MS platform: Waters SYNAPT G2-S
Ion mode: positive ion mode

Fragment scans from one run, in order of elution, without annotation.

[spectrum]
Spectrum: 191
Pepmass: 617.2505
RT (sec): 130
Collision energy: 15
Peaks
80.953 , 100;
203.054 , 36;
240.041 , 25;
240.102 , 35;
317.665 , 47;
362.049 , 27;
388.229 , 27;
399.263 , 29;
490.407 , 61;
511.669 , 38;
522.181 , 35;
543.184 , 31;
568.480 , 26;
612.582 , 50

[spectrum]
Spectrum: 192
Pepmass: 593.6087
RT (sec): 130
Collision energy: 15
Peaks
129.101 , 41;
147.118 , 100;
282.045 , 51;
346.125 , 54;
378.196 , 41;
381.722 , 53;
447.214 , 41;
457.743 , 59;
476.548 , 46;
489.038 , 52;
533.283 , 65;
587.355 , 56;
588.259 , 80;
591.515 , 66

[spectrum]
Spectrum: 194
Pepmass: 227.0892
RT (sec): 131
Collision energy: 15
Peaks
132.904 , 66;
139.015 , 33;
140.077 , 52;
144.864 , 31;
149.906 , 100;
152.909 , 31;
159.814 , 33;
163.165 , 31;
165.118 , 27;
170.219 , 49;
173.829 , 56;
192.144 , 27;
212.921 , 47;
223.163 , 32

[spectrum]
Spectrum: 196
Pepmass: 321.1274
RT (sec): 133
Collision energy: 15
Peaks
112.971 , 53;
154.081 , 41;
160.926 , 61;
172.863 , 46;
174.024 , 59;
175.937 , 41;
185.097 , 41;
190.930 , 100;
206.874 , 95;
222.056 , 59;
241.025 , 54;
261.040 , 73;
266.741 , 69;
302.904 , 42

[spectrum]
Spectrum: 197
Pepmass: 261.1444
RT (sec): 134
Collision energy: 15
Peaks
81.961 , 39;
84.960 , 34;
93.072 , 36;
116.931 , 38;
132.905 , 52;
132.994 , 41;
133.077 , 33;
133.913 , 89;
151.923 , 100;
158.934 , 59;
161.127 , 33;
168.920 , 42;
209.879 , 37;
236.865 , 33

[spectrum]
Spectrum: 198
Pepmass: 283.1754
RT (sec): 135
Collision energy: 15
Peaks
113.965 , 52;
129.072 , 48;
129.952 , 48;
156.027 , 49;
172.863 , 54;
174.059 , 70;
192.865 , 65;
192.985 , 49;
199.883 , 42;
209.876 , 100;
210.871 , 48;
211.987 , 47;
219.038 , 43;
245.896 , 47

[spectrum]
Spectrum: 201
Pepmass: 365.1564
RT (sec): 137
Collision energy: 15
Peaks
120.080 , 45;
122.988 , 54;
189.041 , 44;
197.093 , 39;
208.852 , 49;
221.135 , 40;
231.939 , 59;
239.000 , 53;
244.117 , 43;
244.133 , 38;
338.130 , 51;
353.167 , 49;
365.154 , 100;
365.161 , 61

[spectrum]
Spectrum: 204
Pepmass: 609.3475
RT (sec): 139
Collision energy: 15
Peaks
195.960 , 54;
345.158 , 58;
387.710 , 53;
401.052 , 41;
418.186 , 84;
420.690 , 50;
424.045 , 42;
454.694 , 84;
491.157 , 55;
515.132 , 53;
526.125 , 100;
527.453 , 48;
569.280 , 44;
604.898 , 75

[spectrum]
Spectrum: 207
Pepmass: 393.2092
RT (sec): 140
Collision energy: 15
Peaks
393.209 , 100

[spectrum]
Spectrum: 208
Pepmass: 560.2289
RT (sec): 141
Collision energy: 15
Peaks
84.081 , 57;
120.080 , 60;
129.101 , 79;
171.075 , 100;
315.115 , 58;
340.196 , 91;
373.147 , 55;
384.159 , 54;
390.145 , 49;
424.109 , 52;
442.183 , 50;
470.704 , 50;
530.886 , 50;
554.559 , 81

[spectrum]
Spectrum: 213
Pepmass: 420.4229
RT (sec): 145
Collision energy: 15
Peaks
84.080 , 59;
113.076 , 56;
126.055 , 100;
171.073 , 53;
192.021 , 61;
199.071 , 47;
203.048 , 56;
267.102 , 66;
287.162 , 81;
350.079 , 57;
369.859 , 51;
385.458 , 56;
387.160 , 82;
389.115 , 55

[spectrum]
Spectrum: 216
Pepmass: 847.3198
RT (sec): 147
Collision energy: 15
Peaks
485.121 , 74;
485.998 , 58;
613.229 , 48;
616.167 , 50;
632.979 , 61;
641.226 , 53;
694.086 , 100;
724.267 , 73;
772.811 , 46;
778.106 , 68;
800.225 , 44;
825.523 , 79;
825.811 , 40;
825.947 , 59

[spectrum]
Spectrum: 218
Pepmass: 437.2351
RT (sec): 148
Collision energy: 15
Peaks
437.235 , 100

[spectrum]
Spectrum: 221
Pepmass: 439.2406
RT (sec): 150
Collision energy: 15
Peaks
123.997 , 3;
132.085 , 6;
195.823 , 4;
233.978 , 4;
284.004 , 4;
295.988 , 4;
327.061 , 6;
336.789 , 5;
340.102 , 4;
365.756 , 4;
422.151 , 4;
425.877 , 6;
436.863 , 4;
439.243 , 100

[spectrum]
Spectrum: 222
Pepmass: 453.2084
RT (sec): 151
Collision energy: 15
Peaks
121.021 , 42;
167.017 , 61;
172.111 , 58;
189.041 , 40;
205.842 , 42;
223.890 , 42;
241.102 , 45;
249.073 , 40;
261.861 , 51;
355.011 , 64;
375.083 , 54;
413.264 , 61;
436.685 , 82;
453.206 , 100

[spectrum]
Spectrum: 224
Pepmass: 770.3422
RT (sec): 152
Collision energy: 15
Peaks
71.878 , 79;
121.984 , 55;
122.159 , 47;
129.032 , 48;
175.105 , 59;
271.141 , 45;
326.109 , 51;
346.277 , 57;
388.148 , 49;
414.476 , 53;
581.381 , 46;
698.313 , 47;
750.787 , 64;
765.370 , 100

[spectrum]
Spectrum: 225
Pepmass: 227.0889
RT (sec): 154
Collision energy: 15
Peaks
72.941 , 98;
105.072 , 53;
123.081 , 100;
128.906 , 75;
132.901 , 68;
132.905 , 62;
133.913 , 42;
140.918 , 56;
141.898 , 67;
149.911 , 65;
167.065 , 59;
167.917 , 46;
171.151 , 69;
184.115 , 63

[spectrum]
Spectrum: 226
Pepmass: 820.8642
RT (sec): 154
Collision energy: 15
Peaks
210.094 , 20;
271.139 , 20;
300.118 , 18;
332.167 , 17;
447.168 , 17;
505.225 , 25;
552.187 , 31;
651.273 , 18;
680.233 , 22;
728.746 , 28;
746.311 , 24;
782.285 , 33;
811.853 , 18;
820.863 , 100

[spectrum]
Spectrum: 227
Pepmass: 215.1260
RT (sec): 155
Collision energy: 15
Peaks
87.953 , 38;
96.960 , 30;
97.963 , 87;
100.990 , 28;
117.059 , 30;
118.920 , 54;
119.089 , 59;
124.970 , 48;
134.941 , 100;
136.933 , 28;
139.007 , 80;
156.866 , 48;
156.880 , 35;
201.146 , 37

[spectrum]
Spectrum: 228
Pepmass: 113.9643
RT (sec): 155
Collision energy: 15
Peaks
94.927 , 100

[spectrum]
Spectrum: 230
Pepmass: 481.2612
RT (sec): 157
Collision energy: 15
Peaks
481.261 , 100

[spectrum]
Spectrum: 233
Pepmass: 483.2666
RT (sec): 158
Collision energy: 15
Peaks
152.145 , 8;
159.134 , 10;
190.027 , 4;
250.303 , 16;
261.046 , 10;
293.804 , 5;
306.860 , 6;
310.025 , 5;
357.991 , 6;
401.215 , 8;
454.382 , 6;
454.864 , 5;
454.872 , 9;
483.266 , 100

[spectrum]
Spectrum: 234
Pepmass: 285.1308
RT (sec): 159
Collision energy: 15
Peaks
70.067 , 74;
122.974 , 33;
130.982 , 35;
142.981 , 44;
165.911 , 33;
169.863 , 53;
198.932 , 40;
209.873 , 100;
211.864 , 45;
215.015 , 37;
227.885 , 53;
237.828 , 44;
250.899 , 38;
257.801 , 41

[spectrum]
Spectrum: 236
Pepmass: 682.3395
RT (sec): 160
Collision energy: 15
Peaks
111.141 , 49;
162.093 , 72;
256.097 , 51;
260.003 , 72;
294.730 , 56;
301.705 , 50;
311.250 , 57;
412.746 , 74;
413.857 , 52;
474.741 , 63;
542.296 , 49;
563.259 , 100;
667.347 , 61;
668.067 , 69

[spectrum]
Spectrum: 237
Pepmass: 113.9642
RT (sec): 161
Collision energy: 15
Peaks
70.256 , 100

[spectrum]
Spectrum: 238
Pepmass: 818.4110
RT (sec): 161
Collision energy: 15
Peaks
283.096 , 17;
300.121 , 16;
532.168 , 21;
653.632 , 21;
660.069 , 17;
705.251 , 24;
709.361 , 14;
762.316 , 14;
801.312 , 16;
813.947 , 15;
814.807 , 15;
815.561 , 26;
815.602 , 16;
818.402 , 100

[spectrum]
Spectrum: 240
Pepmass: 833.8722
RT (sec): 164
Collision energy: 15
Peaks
256.128 , 42;
506.744 , 74;
585.924 , 45;
593.927 , 64;
683.701 , 45;
734.708 , 67;
748.760 , 100;
749.251 , 61;
755.380 , 65;
759.553 , 62;
793.267 , 87;
793.284 , 69;
793.785 , 43;
832.337 , 45

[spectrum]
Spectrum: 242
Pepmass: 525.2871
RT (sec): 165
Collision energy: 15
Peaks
525.287 , 100

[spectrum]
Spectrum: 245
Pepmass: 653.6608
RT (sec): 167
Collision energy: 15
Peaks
119.051 , 60;
143.093 , 70;
372.235 , 70;
385.031 , 70;
385.159 , 96;
472.966 , 83;
510.315 , 74;
548.941 , 96;
555.931 , 60;
563.228 , 80;
563.240 , 72;
564.104 , 100;
635.375 , 62;
647.859 , 70

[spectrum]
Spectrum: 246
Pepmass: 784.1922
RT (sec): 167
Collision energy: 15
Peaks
93.045 , 43;
120.081 , 43;
129.103 , 67;
143.121 , 46;
245.076 , 42;
369.143 , 30;
459.255 , 46;
667.113 , 30;
730.789 , 34;
765.774 , 38;
765.918 , 33;
774.456 , 80;
777.619 , 36;
784.188 , 100

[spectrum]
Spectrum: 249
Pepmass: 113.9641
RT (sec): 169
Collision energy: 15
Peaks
51.590 , 33;
66.476 , 100;
77.191 , 40;
108.765 , 33

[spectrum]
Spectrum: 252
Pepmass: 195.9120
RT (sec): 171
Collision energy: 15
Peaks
113.968 , 100;
116.933 , 96;
127.892 , 81;
132.903 , 60;
140.892 , 54;
152.064 , 73;
158.965 , 100

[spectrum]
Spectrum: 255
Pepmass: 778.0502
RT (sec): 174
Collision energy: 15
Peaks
231.098 , 59;
407.240 , 41;
419.704 , 52;
525.262 , 47;
562.305 , 41;
584.324 , 53;
649.655 , 44;
666.675 , 46;
682.351 , 52;
707.026 , 58;
728.672 , 69;
739.208 , 52;
753.799 , 100;
774.961 , 56

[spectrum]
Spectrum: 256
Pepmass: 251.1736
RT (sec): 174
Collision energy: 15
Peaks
97.992 , 14;
105.972 , 13;
130.907 , 16;
134.903 , 32;
140.912 , 15;
149.906 , 100;
150.909 , 21;
151.916 , 14;
167.921 , 16;
168.912 , 14;
168.926 , 32;
178.910 , 21;
194.909 , 14;
251.173 , 25

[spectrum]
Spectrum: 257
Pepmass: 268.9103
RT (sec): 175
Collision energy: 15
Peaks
81.961 , 56;
137.027 , 71;
140.013 , 35;
140.049 , 36;
149.908 , 75;
150.910 , 38;
155.856 , 45;
167.997 , 40;
180.921 , 47;
184.863 , 51;
185.990 , 53;
209.875 , 44;
209.944 , 100;
210.885 , 44

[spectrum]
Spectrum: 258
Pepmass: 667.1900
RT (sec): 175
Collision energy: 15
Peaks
52.019 , 56;
70.067 , 100;
169.135 , 79;
187.070 , 63;
208.202 , 72;
213.148 , 59;
217.099 , 65;
226.155 , 56;
338.146 , 56;
469.125 , 56;
544.938 , 79;
551.112 , 96;
607.825 , 68;
661.601 , 100

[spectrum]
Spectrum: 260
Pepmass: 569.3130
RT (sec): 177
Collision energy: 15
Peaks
569.313 , 100

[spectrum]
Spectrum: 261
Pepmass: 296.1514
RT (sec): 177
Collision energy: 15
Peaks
96.926 , 100;
136.035 , 84;
141.100 , 65;
148.925 , 45;
152.901 , 80;
166.934 , 67;
167.919 , 44;
173.886 , 40;
177.860 , 45;
197.881 , 82;
209.876 , 89;
212.077 , 56;
237.080 , 62;
242.843 , 67

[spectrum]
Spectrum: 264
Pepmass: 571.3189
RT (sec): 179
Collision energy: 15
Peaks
86.098 , 7;
142.035 , 4;
191.989 , 4;
325.767 , 4;
348.880 , 3;
371.154 , 8;
407.180 , 3;
417.102 , 3;
461.769 , 4;
528.669 , 6;
556.606 , 4;
563.952 , 7;
569.573 , 3;
571.321 , 100

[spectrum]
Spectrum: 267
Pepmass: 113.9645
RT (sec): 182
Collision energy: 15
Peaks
89.826 , 100

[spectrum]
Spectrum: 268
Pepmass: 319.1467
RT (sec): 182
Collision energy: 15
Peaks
132.996 , 57;
143.000 , 82;
146.926 , 41;
177.019 , 38;
194.895 , 59;
199.853 , 50;
209.874 , 50;
215.820 , 100;
220.874 , 45;
229.920 , 50;
233.835 , 38;
235.867 , 52;
259.824 , 41;
299.189 , 34

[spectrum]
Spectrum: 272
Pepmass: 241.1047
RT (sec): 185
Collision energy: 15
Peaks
92.954 , 70;
132.904 , 61;
135.902 , 66;
137.836 , 67;
144.080 , 100;
151.925 , 94;
166.902 , 55;
177.064 , 56;
185.044 , 58;
185.794 , 81;
189.829 , 69;
201.806 , 56;
205.019 , 91;
217.780 , 59

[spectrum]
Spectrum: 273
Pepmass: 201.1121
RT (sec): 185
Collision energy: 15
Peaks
73.054 , 43;
73.066 , 100;
97.065 , 50;
118.030 , 58;
121.954 , 58;
129.070 , 34;
130.940 , 48;
131.909 , 66;
136.088 , 40;
138.890 , 34;
149.906 , 32;
150.912 , 30

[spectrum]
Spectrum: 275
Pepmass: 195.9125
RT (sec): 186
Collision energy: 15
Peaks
72.938 , 48;
89.939 , 76;
108.056 , 65;
113.961 , 46;
114.967 , 43;
115.962 , 100;
120.953 , 30;
125.028 , 48;
138.964 , 83;
140.948 , 36;
177.054 , 46

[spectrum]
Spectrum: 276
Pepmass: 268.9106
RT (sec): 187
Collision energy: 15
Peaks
55.935 , 56;
106.072 , 62;
129.072 , 73;
139.013 , 38;
140.064 , 78;
154.126 , 58;
155.038 , 67;
161.987 , 40;
170.870 , 45;
173.078 , 56;
176.904 , 100;
211.880 , 35;
214.160 , 76;
231.832 , 44

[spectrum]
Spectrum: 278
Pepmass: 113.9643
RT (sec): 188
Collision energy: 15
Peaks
65.043 , 38;
71.050 , 61;
72.886 , 62;
79.966 , 38;
83.923 , 51;
84.115 , 100;
92.110 , 54;
94.072 , 38;
95.974 , 97;
109.876 , 44;
111.012 , 56

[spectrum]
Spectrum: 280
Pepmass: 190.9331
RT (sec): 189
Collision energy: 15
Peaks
93.974 , 55;
103.955 , 44;
120.870 , 56;
135.045 , 100;
152.025 , 42;
152.902 , 44

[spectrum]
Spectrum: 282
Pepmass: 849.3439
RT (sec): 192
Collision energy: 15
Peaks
133.099 , 35;
175.117 , 100;
231.062 , 28;
278.148 , 37;
459.677 , 34;
563.275 , 53;
580.183 , 27;
580.196 , 38;
638.578 , 28;
704.327 , 38;
713.906 , 28;
758.524 , 47;
803.183 , 34;
832.433 , 27

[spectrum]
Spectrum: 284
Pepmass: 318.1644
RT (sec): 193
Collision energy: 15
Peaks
54.986 , 41;
66.032 , 43;
92.111 , 42;
136.922 , 43;
142.905 , 44;
150.086 , 57;
162.899 , 55;
168.805 , 58;
172.020 , 44;
188.100 , 57;
196.861 , 49;
251.842 , 42;
253.906 , 100;
264.207 , 44

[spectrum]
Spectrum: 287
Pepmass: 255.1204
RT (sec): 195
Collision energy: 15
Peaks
72.936 , 53;
74.938 , 67;
120.974 , 100;
149.903 , 46;
158.928 , 56;
162.987 , 72;
167.917 , 84;
171.853 , 89;
174.860 , 68;
180.919 , 86;
196.993 , 63;
198.932 , 100;
224.256 , 60;
251.123 , 47

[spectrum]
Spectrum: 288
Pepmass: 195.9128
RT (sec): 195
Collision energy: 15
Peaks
72.939 , 85;
88.950 , 35;
91.056 , 59;
113.838 , 70;
113.965 , 59;
138.967 , 41;
140.946 , 48;
144.181 , 50;
150.921 , 46;
156.963 , 52;
160.919 , 35;
172.994 , 59;
177.024 , 100;
178.977 , 39

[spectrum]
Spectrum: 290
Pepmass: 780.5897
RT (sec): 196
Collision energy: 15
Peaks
110.074 , 18;
195.080 , 13;
221.983 , 14;
237.187 , 15;
407.108 , 16;
528.348 , 21;
708.879 , 15;
709.891 , 14;
711.286 , 13;
721.570 , 21;
738.605 , 13;
754.985 , 17;
780.581 , 54;
780.601 , 100

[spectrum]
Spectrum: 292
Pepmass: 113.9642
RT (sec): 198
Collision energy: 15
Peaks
77.937 , 100;
84.924 , 58

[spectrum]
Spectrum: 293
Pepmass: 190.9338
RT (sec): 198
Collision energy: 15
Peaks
83.928 , 100;
113.966 , 82;
166.124 , 100;
189.051 , 82

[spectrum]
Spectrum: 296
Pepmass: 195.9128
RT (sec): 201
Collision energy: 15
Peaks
71.080 , 50;
72.937 , 100;
104.963 , 71;
111.977 , 84;
113.964 , 97;
116.858 , 45;
117.937 , 47;
121.906 , 50;
142.901 , 76;
153.900 , 46;
156.967 , 62;
164.840 , 53;
182.092 , 48;
191.780 , 76

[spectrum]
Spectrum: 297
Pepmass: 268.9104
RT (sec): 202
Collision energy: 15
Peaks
79.986 , 62;
103.053 , 67;
144.084 , 73;
160.885 , 65;
168.073 , 58;
187.007 , 73;
187.862 , 60;
198.929 , 57;
209.108 , 71;
210.876 , 70;
212.871 , 100;
215.830 , 55;
228.030 , 60;
261.223 , 67

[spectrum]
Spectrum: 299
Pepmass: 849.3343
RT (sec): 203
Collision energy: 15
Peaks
140.038 , 69;
141.066 , 100;
417.128 , 57;
419.125 , 65;
470.062 , 51;
535.180 , 53;
609.347 , 57;
659.227 , 82;
703.674 , 82;
725.092 , 53;
750.085 , 67;
761.238 , 65;
809.751 , 63;
849.346 , 59

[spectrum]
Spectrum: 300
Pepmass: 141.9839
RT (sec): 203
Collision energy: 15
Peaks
133.324 , 100

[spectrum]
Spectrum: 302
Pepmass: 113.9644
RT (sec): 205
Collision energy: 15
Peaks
72.984 , 46;
74.059 , 62;
75.097 , 100;
75.926 , 39;
84.065 , 27;
91.019 , 25

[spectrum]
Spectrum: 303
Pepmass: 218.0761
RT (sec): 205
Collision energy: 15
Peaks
104.030 , 62;
118.920 , 62;
120.962 , 45;
123.080 , 30;
128.062 , 68;
132.916 , 43;
133.027 , 57;
135.931 , 42;
136.931 , 58;
142.067 , 70;
154.022 , 34;
156.888 , 47;
158.963 , 100;
177.066 , 64

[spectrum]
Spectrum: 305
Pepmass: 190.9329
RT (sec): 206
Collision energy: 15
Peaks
107.051 , 96;
107.059 , 65;
107.959 , 34;
110.975 , 58;
112.959 , 47;
135.049 , 100;
147.044 , 29;
148.902 , 36;
152.988 , 27

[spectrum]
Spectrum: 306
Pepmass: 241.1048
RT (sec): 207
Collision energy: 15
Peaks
81.950 , 36;
107.084 , 17;
110.070 , 38;
122.976 , 18;
127.994 , 18;
136.064 , 23;
139.870 , 15;
140.898 , 15;
151.923 , 30;
156.907 , 18;
158.973 , 15;
174.910 , 24;
196.113 , 17;
241.104 , 100

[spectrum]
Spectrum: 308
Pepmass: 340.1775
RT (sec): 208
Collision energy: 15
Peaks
84.961 , 69;
118.924 , 63;
127.862 , 82;
163.046 , 94;
164.927 , 80;
175.141 , 76;
214.754 , 67;
240.847 , 84;
247.740 , 100;
289.978 , 84;
300.915 , 80;
310.361 , 69;
336.156 , 67;
340.175 , 88

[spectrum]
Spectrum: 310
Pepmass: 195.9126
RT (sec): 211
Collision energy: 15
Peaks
71.918 , 26;
72.938 , 55;
76.933 , 55;
96.961 , 84;
113.963 , 100;
115.961 , 38;
117.937 , 35;
120.959 , 60

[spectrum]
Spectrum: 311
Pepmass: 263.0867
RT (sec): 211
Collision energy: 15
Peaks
96.962 , 79;
120.052 , 32;
133.088 , 56;
133.911 , 100;
135.974 , 37;
137.073 , 56;
147.913 , 35;
149.918 , 31;
151.921 , 40;
156.892 , 85;
184.888 , 76;
204.869 , 34;
211.869 , 39;
248.122 , 37

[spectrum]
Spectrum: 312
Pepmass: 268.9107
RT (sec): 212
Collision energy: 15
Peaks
86.026 , 40;
126.991 , 55;
140.872 , 42;
141.970 , 100;
148.926 , 95;
182.924 , 69;
185.881 , 43;
192.912 , 37;
208.953 , 48;
210.879 , 40;
228.154 , 68;
228.880 , 54;
228.967 , 57;
231.856 , 37

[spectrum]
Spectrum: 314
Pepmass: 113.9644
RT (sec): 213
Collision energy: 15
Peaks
51.936 , 32;
51.941 , 19;
86.000 , 21;
103.901 , 23;
103.964 , 89;
107.910 , 100

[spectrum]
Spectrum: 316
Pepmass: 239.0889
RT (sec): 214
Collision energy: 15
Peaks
73.944 , 52;
133.914 , 100;
134.900 , 52;
150.915 , 85;
151.924 , 55;
153.864 , 50;
156.888 , 70;
156.893 , 75;
158.891 , 80;
170.029 , 55;
172.866 , 50;
175.007 , 50;
199.027 , 52;
199.978 , 90

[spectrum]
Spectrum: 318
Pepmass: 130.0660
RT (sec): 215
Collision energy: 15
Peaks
55.934 , 89;
60.029 , 100;
89.319 , 79

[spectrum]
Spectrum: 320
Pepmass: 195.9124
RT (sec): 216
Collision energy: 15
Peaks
58.949 , 60;
58.995 , 58;
61.977 , 100;
90.121 , 82;
111.969 , 62;
117.934 , 78;
124.935 , 87;
144.148 , 91;
144.176 , 73;
158.129 , 56;
166.105 , 73;
167.206 , 51;
169.805 , 60;
174.089 , 53

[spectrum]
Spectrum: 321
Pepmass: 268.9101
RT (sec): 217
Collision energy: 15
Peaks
116.061 , 47;
130.066 , 53;
139.863 , 47;
146.915 , 39;
151.926 , 90;
159.058 , 39;
166.905 , 92;
169.869 , 95;
172.940 , 37;
185.008 , 39;
188.095 , 42;
211.819 , 100;
227.201 , 92;
261.121 , 44

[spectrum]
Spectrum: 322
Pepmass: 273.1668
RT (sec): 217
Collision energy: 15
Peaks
128.873 , 40;
132.904 , 100;
135.082 , 17;
144.870 , 18;
149.906 , 41;
170.936 , 16;
172.000 , 45;
172.859 , 40;
173.870 , 33;
186.919 , 17;
191.940 , 31;
194.085 , 40;
204.854 , 20;
240.868 , 28

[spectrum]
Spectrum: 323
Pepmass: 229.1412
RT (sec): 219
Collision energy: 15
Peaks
121.987 , 14;
130.908 , 30;
132.905 , 100;
133.907 , 20;
139.917 , 17;
150.913 , 24;
150.918 , 18;
168.925 , 26;
182.909 , 28;
188.107 , 19;
191.023 , 16;
193.927 , 19;
200.104 , 16;
229.141 , 32

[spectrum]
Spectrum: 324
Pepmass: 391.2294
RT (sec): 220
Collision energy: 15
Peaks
83.059 , 4;
149.022 , 22;
150.030 , 5;
209.872 , 7;
219.072 , 4;
228.901 , 8;
229.169 , 9;
265.808 , 4;
278.817 , 4;
288.293 , 7;
292.338 , 5;
311.910 , 9;
316.815 , 6;
391.230 , 100

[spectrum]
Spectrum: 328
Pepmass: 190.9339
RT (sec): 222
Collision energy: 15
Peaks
107.050 , 83;
107.139 , 92;
110.069 , 47;
113.964 , 60;
116.933 , 63;
132.906 , 100;
133.903 , 67;
174.788 , 70

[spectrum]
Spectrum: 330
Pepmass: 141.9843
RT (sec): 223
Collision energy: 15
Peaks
96.046 , 85;
100.957 , 100;
102.054 , 57;
127.058 , 62

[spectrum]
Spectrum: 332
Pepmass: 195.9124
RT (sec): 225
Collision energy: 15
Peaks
99.948 , 46;
105.875 , 81;
113.967 , 89;
114.112 , 41;
117.051 , 54;
120.953 , 100;
122.084 , 81;
137.123 , 39;
138.949 , 43;
158.834 , 50;
168.826 , 84;
170.223 , 51;
184.866 , 34;
186.886 , 43

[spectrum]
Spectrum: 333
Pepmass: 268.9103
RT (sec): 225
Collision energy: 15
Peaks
84.963 , 41;
110.924 , 29;
112.922 , 36;
130.911 , 41;
132.901 , 72;
149.905 , 53;
164.926 , 86;
170.999 , 29;
172.863 , 100;
182.122 , 56;
208.864 , 41;
235.141 , 32;
248.899 , 30;
266.904 , 31

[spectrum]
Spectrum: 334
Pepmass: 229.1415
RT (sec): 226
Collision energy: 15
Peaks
74.098 , 7;
119.036 , 9;
130.900 , 10;
132.903 , 100;
133.084 , 10;
148.922 , 6;
149.907 , 20;
149.913 , 7;
150.910 , 7;
150.918 , 20;
176.897 , 8;
191.943 , 7;
195.201 , 10;
229.142 , 6

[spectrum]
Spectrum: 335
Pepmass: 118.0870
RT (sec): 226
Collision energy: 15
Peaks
59.494 , 100;
59.526 , 4

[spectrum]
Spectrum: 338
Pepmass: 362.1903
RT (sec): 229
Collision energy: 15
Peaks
71.876 , 35;
91.014 , 31;
160.021 , 44;
198.077 , 36;
214.809 , 35;
249.001 , 54;
250.106 , 33;
266.336 , 66;
287.217 , 49;
315.678 , 100;
330.108 , 36;
334.007 , 38;
349.374 , 62;
362.190 , 51

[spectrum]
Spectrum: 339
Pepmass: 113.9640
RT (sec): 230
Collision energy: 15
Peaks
60.418 , 25;
64.478 , 44;
67.864 , 100;
75.870 , 32;
90.296 , 28;
91.002 , 32;
102.052 , 32

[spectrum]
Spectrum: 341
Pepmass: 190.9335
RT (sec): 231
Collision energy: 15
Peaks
74.020 , 39;
97.971 , 44;
107.051 , 47;
116.931 , 83;
133.016 , 61;
134.893 , 66;
135.046 , 47;
150.915 , 58;
165.073 , 100;
168.925 , 50;
176.055 , 52;
185.927 , 67

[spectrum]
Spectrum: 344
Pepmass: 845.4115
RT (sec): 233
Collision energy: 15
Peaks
159.093 , 17;
172.073 , 10;
216.098 , 9;
380.119 , 11;
402.181 , 10;
469.673 , 10;
475.555 , 10;
539.191 , 10;
584.206 , 16;
697.284 , 14;
714.325 , 18;
715.320 , 19;
845.403 , 100;
845.419 , 31

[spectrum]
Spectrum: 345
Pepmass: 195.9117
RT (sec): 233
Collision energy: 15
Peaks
95.032 , 33;
96.893 , 27;
109.980 , 27;
113.967 , 100;
115.065 , 25;
115.966 , 44;
118.920 , 51;
122.972 , 63;
127.936 , 47;
132.904 , 65;
138.964 , 100;
139.865 , 27;
153.066 , 30;
156.093 , 44

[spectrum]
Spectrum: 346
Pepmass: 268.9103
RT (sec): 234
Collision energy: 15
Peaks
96.927 , 52;
113.921 , 52;
129.069 , 36;
132.083 , 46;
132.901 , 35;
138.884 , 46;
150.915 , 39;
151.921 , 52;
157.968 , 39;
171.913 , 80;
208.887 , 100;
214.111 , 38;
233.896 , 36;
255.303 , 41

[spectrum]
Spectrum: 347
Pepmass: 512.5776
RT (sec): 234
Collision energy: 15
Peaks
110.072 , 44;
111.104 , 50;
227.798 , 63;
229.085 , 44;
268.104 , 39;
311.774 , 44;
312.770 , 50;
333.752 , 100;
358.108 , 39;
363.955 , 44;
381.797 , 52;
396.795 , 44;
416.407 , 37;
488.486 , 59

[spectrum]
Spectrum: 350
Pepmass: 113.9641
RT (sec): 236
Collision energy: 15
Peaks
58.939 , 14;
78.892 , 21;
80.990 , 34;
84.025 , 32;
87.968 , 14;
92.094 , 21;
107.865 , 23;
108.966 , 100

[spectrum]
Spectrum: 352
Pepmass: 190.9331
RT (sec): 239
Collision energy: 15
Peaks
84.941 , 100;
103.875 , 89;
106.066 , 44;
117.070 , 97;
132.902 , 50;
134.892 , 50;
135.063 , 41

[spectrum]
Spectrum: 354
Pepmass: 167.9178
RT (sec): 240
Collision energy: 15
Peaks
71.931 , 42;
72.937 , 42;
116.935 , 73;
151.053 , 65;
152.056 , 19;
152.061 , 100;
166.063 , 65

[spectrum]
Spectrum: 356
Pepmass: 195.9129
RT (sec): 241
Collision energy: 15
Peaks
72.935 , 39;
78.016 , 41;
83.865 , 71;
83.899 , 71;
110.981 , 41;
120.952 , 59;
136.048 , 47;
143.858 , 90;
147.931 , 73;
149.061 , 57;
156.046 , 63;
163.988 , 49;
193.903 , 41;
194.111 , 100
